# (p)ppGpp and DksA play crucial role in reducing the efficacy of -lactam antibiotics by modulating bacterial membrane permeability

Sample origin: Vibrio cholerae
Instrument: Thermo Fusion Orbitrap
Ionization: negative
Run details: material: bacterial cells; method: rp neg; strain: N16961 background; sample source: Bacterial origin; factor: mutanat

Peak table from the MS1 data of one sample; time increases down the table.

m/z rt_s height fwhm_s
232.008 86 1.9e4 9
236.999 86 1.5e4 11
235.918 86 1.5e4 7
282.841 86 1.3e4 25
204.989 86 1.0e4 9
136.863 86 1.0e4 16
335.943 86 9.3e3 7
700.078 86 9.0e3 14
118.051 86 8.4e3 12
224.909 86 7.6e3 30
253.990 86 7.2e3 9
216.994 86 6.9e3 7
291.884 86 5.5e3 32
199.887 86 4.8e3 19
245.947 88 3.4e4 18
163.941 88 2.2e4 173
155.035 88 1.3e4 9
295.929 88 4.7e3 7
226.824 88 4.1e3 25
213.883 88 3.8e3 19
152.925 88 3.3e3 18
241.899 90 1.5e4 25
164.947 90 1.1e4 80
102.933 90 7.5e3 48
184.955 90 7.2e3 9
90.773 90 5.5e3 71
162.982 90 5.4e3 60
201.957 90 5.2e3 11
163.913 90 4.4e3 37
114.934 92 2.2e4 143
134.866 92 1.7e4 41
208.935 92 1.0e4 58
188.933 92 8.3e3 39
290.945 92 8.0e3 12
274.972 92 6.5e3 12
91.235 92 6.5e3 37
443.865 92 5.4e3 14
165.929 92 4.9e3 12
155.866 92 4.0e3 16
245.895 93 3.2e4 16
279.908 93 1.6e4 12
91.014 93 1.4e4 25
156.030 93 9.9e3 16
284.838 93 9.0e3 21
306.927 93 7.8e3 12
208.932 93 7.4e3 120
365.884 93 7.2e3 69
348.977 93 6.1e3 11
211.915 93 5.7e3 108
232.945 93 5.7e3 44
328.971 93 5.1e3 9
396.891 93 5.0e3 12
377.844 93 4.9e3 11
203.844 93 4.6e3 11
379.906 93 4.4e3 11
163.040 93 4.1e3 30
159.887 93 4.1e3 12
388.891 93 4.0e3 11
173.118 93 3.4e3 11
288.987 93 3.2e3 11
389.862 93 2.9e3 9
233.931 95 3.6e4 173
259.007 95 3.5e4 14
357.924 95 2.8e4 12
213.002 95 2.3e4 12
280.989 95 2.2e4 14
216.880 95 2.0e4 16
173.009 95 1.9e4 12
245.114 95 1.8e4 12
226.909 95 1.6e4 18
248.978 95 1.5e4 12
199.941 95 1.2e4 12
312.927 95 8.5e3 12
297.979 95 8.5e3 12
281.905 95 7.8e3 11
405.029 95 7.5e3 11
434.859 95 7.4e3 11
292.945 95 7.1e3 11
435.958 95 7.0e3 9
270.961 95 6.4e3 11
263.863 95 6.1e3 7
425.912 95 5.4e3 11
330.899 95 4.6e3 9
157.967 95 4.6e3 9
369.844 95 3.8e3 7
392.869 95 3.6e3 14
179.842 95 3.4e3 11
220.845 95 3.3e3 41
189.861 95 3.3e3 9
221.067 97 3.1e4 11
161.045 97 2.7e4 11
257.043 97 2.1e4 11
275.997 97 1.8e4 14
216.877 97 1.8e4 27
149.045 97 1.3e4 12
287.941 97 1.1e4 12
232.859 97 1.0e4 60
228.905 97 8.8e3 18
232.988 97 7.8e3 11
234.856 97 7.3e3 65
261.942 97 7.1e3 19
76.012 97 6.4e3 170
182.919 97 6.0e3 12
186.898 97 5.8e3 27
259.041 97 5.7e3 7
193.816 97 4.0e3 12
232.083 97 3.7e3 16
196.895 97 3.6e3 19
352.854 99 3.0e4 161
169.012 99 2.0e4 28
194.924 99 2.0e4 106
150.983 99 1.6e4 55
420.841 99 1.3e4 81
284.063 99 1.2e4 11
263.958 99 1.2e4 11
119.907 99 9.0e3 18
218.876 99 6.8e3 23
237.908 99 6.5e3 48
319.984 99 6.1e3 9
168.836 99 5.9e3 12
262.912 99 5.7e3 41
261.866 99 5.4e3 18
286.908 99 4.9e3 127
343.894 99 4.8e3 19
190.888 99 4.1e3 14
263.856 99 3.7e3 21
361.872 99 3.6e3 12
179.936 100 2.2e4 166
243.062 100 9.7e3 16
186.002 100 8.6e3 9
138.020 100 6.1e3 55
492.806 100 6.0e3 39
321.877 100 4.7e3 9
244.986 100 3.5e3 32
256.893 102 1.2e4 60
214.893 102 5.4e3 74
273.121 102 3.4e3 9
171.008 104 3.3e4 11
260.977 104 2.5e4 11
275.880 104 2.3e4 71
234.956 104 2.0e4 11
236.956 104 1.5e4 11
277.968 104 1.4e4 11
302.944 104 1.4e4 11
198.027 104 1.3e4 7
282.962 104 1.0e4 9
366.071 104 9.5e3 16
304.987 104 8.8e3 7
238.952 104 8.7e3 7
262.975 104 7.4e3 9
275.959 104 7.0e3 9
231.944 104 5.6e3 27
134.988 104 5.2e3 73
364.931 104 5.0e3 7
464.869 104 4.6e3 7
235.004 104 4.1e3 16
247.885 104 3.2e3 12
329.839 104 3.2e3 21
192.990 106 3.4e4 11
287.996 106 3.0e4 11
196.023 106 2.6e4 12
335.891 106 2.0e4 57
264.074 106 1.9e4 7
173.005 106 1.5e4 9
292.988 106 1.5e4 9
415.929 106 1.4e4 11
332.977 106 1.3e4 11
213.013 106 1.2e4 12
304.944 106 1.2e4 11
393.947 106 1.2e4 11
397.924 106 1.2e4 9
194.987 106 1.1e4 11
254.990 106 9.9e3 7
277.877 106 9.6e3 27
337.912 106 9.6e3 11
195.968 106 8.6e3 161
370.931 106 8.4e3 7
396.881 106 7.9e3 7
316.999 106 7.7e3 7
348.949 106 7.6e3 7
286.056 106 7.6e3 7
321.965 106 7.2e3 9
318.988 106 7.2e3 7
429.027 106 7.0e3 7
218.993 106 6.7e3 7
286.980 106 6.5e3 7
250.949 106 5.9e3 7
100.004 106 5.6e3 99
185.994 106 5.5e3 9
204.925 106 5.2e3 9
146.934 106 4.9e3 149
339.910 106 3.3e3 11
269.925 108 7.6e3 7
279.965 108 6.8e3 7
302.899 108 6.5e3 81
160.893 108 5.8e3 37
223.902 108 4.7e3 19
252.946 108 4.7e3 9
244.885 108 3.8e3 28
174.887 108 3.8e3 9
191.931 108 3.0e3 16
243.099 109 3.2e4 18
288.120 109 2.3e4 12
288.877 109 6.3e3 11
327.859 109 5.0e3 58
228.049 109 5.0e3 7
150.042 109 4.4e3 12
289.886 111 8.6e3 44
301.937 113 8.1e3 9
204.973 113 6.7e3 7
234.953 113 5.7e3 7
74.025 113 4.9e3 9
312.949 113 4.8e3 9
350.903 113 4.3e3 7
270.965 113 4.1e3 7
391.888 113 3.6e3 16
617.225 113 3.4e3 113
275.845 115 3.5e4 11
277.842 115 3.2e4 9
172.962 115 2.9e4 11
250.979 115 2.4e4 11
335.857 115 2.3e4 11
252.997 115 2.3e4 9
277.937 115 2.2e4 11
161.009 115 2.1e4 11
231.015 115 2.1e4 7
296.915 115 1.8e4 9
337.854 115 1.6e4 9
244.962 115 1.5e4 11
327.914 115 1.5e4 11
248.983 115 1.3e4 11
285.874 115 1.2e4 9
214.929 115 1.1e4 11
272.959 115 1.1e4 19
355.914 115 1.0e4 11
201.802 115 9.7e3 9
174.959 115 9.7e3 9
253.827 115 8.9e3 14
212.981 115 8.4e3 7
345.885 115 8.2e3 11
260.934 115 8.2e3 7
287.871 115 8.0e3 11
276.978 115 7.9e3 11
136.863 115 7.6e3 16
416.847 115 7.4e3 23
377.896 115 6.9e3 9
267.969 115 6.9e3 9
231.099 115 6.7e3 14
395.901 115 6.1e3 9
367.906 115 5.8e3 19
488.829 115 5.3e3 39
282.916 115 5.1e3 7
228.984 115 4.9e3 9
340.948 115 4.7e3 9
343.867 115 4.3e3 37
155.866 115 4.1e3 35
209.927 115 3.9e3 25
254.921 115 3.8e3 9
225.927 115 3.0e3 16
132.868 116 3.1e4 11
133.051 116 1.3e4 14
295.905 116 8.6e3 67
159.030 116 8.3e3 18
326.961 116 7.4e3 14
373.919 116 5.8e3 7
376.854 116 5.6e3 7
267.895 116 5.4e3 7
291.865 116 3.5e3 16
102.957 118 3.4e4 19
90.993 118 1.4e4 23
307.896 118 5.1e3 142
199.887 118 4.3e3 18
191.932 118 3.3e3 11
257.914 120 2.8e4 172
216.880 120 1.5e4 32
261.851 120 1.2e4 88
101.941 120 9.0e3 92
169.834 120 6.7e3 32
144.943 120 6.1e3 168
126.881 120 4.9e3 12
269.906 120 4.6e3 50
218.876 120 4.3e3 23
95.025 120 4.3e3 14
159.887 120 3.7e3 27
292.870 120 3.4e3 27
132.868 122 3.7e4 28
303.914 122 3.3e4 170
330.061 122 2.8e4 18
136.863 122 1.2e4 19
198.936 122 1.2e4 147
163.897 122 1.0e4 25
370.886 122 6.3e3 14
283.913 122 5.2e3 39
223.902 122 4.7e3 27
369.844 122 4.4e3 16
232.945 122 4.2e3 34
324.943 122 3.9e3 12
152.925 122 3.9e3 14
246.927 122 3.6e3 18
156.030 122 3.4e3 9
257.955 122 3.4e3 19
165.894 122 3.4e3 27
186.929 122 3.1e3 12
274.859 122 3.1e3 18
304.869 122 2.9e3 23
146.923 123 3.1e4 11
209.919 123 1.2e4 87
292.909 123 9.6e3 41
228.905 123 7.1e3 19
262.912 123 6.3e3 113
333.938 123 4.9e3 23
384.936 123 4.6e3 9
153.900 123 4.4e3 37
365.849 123 3.9e3 12
246.965 123 3.5e3 16
88.012 123 3.4e3 16
291.884 123 3.4e3 34
164.058 123 3.2e3 7
170.944 123 3.0e3 18
188.056 125 2.5e4 11
307.856 125 1.5e4 88
267.999 125 1.4e4 7
226.909 125 1.4e4 19
143.935 125 1.3e4 90
232.932 125 1.2e4 124
314.005 125 9.2e3 7
328.904 125 8.4e3 37
162.893 125 6.3e3 175
375.844 125 6.0e3 81
215.104 125 6.0e3 14
213.873 125 5.2e3 62
156.895 125 5.0e3 35
203.844 125 4.9e3 28
196.853 125 4.1e3 16
250.921 125 4.1e3 48
327.921 125 3.6e3 14
263.856 125 2.5e3 11
356.831 127 1.0e4 55
388.891 127 6.1e3 32
343.894 127 4.9e3 14
257.919 127 4.0e3 18
595.664 127 3.9e3 28
278.853 127 3.7e3 11
84.009 127 3.0e3 9
237.930 129 1.0e4 172
146.961 129 9.1e3 16
167.837 129 7.7e3 34
193.035 129 5.3e3 44
336.891 129 4.4e3 16
199.805 131 3.2e4 16
329.929 131 1.9e4 9
204.993 131 1.7e4 11
274.976 131 1.6e4 11
223.979 131 1.5e4 7
176.975 131 1.1e4 9
218.945 131 1.1e4 7
301.896 131 1.0e4 7
206.915 131 9.6e3 7
236.969 131 7.9e3 7
184.994 131 7.3e3 7
379.912 131 6.5e3 7
253.910 131 5.4e3 7
91.235 131 5.1e3 25
346.919 131 5.1e3 7
342.964 131 4.2e3 7
174.978 132 3.1e4 11
216.944 132 3.0e4 11
311.924 132 2.6e4 9
233.947 132 2.2e4 11
281.855 132 2.1e4 7
200.972 132 2.0e4 11
232.988 132 1.9e4 9
251.913 132 1.5e4 9
91.014 132 1.5e4 21
151.026 132 1.5e4 9
279.010 132 1.5e4 7
224.827 132 1.3e4 12
257.947 132 1.3e4 9
278.932 132 1.2e4 7
222.830 132 1.2e4 12
397.917 132 1.1e4 9
268.959 132 9.5e3 9
284.932 132 9.2e3 9
226.016 132 9.2e3 16
196.960 132 9.2e3 7
236.978 132 8.6e3 7
259.947 132 8.2e3 7
298.931 132 7.9e3 7
284.838 132 6.9e3 18
291.966 132 6.6e3 11
233.935 132 6.2e3 9
197.852 132 6.1e3 27
139.002 132 4.5e3 34
161.876 132 4.0e3 9
201.113 132 3.1e3 9
216.877 134 1.9e4 35
320.085 134 1.7e4 11
303.095 134 1.1e4 11
325.089 134 1.0e4 11
282.971 134 8.7e3 9
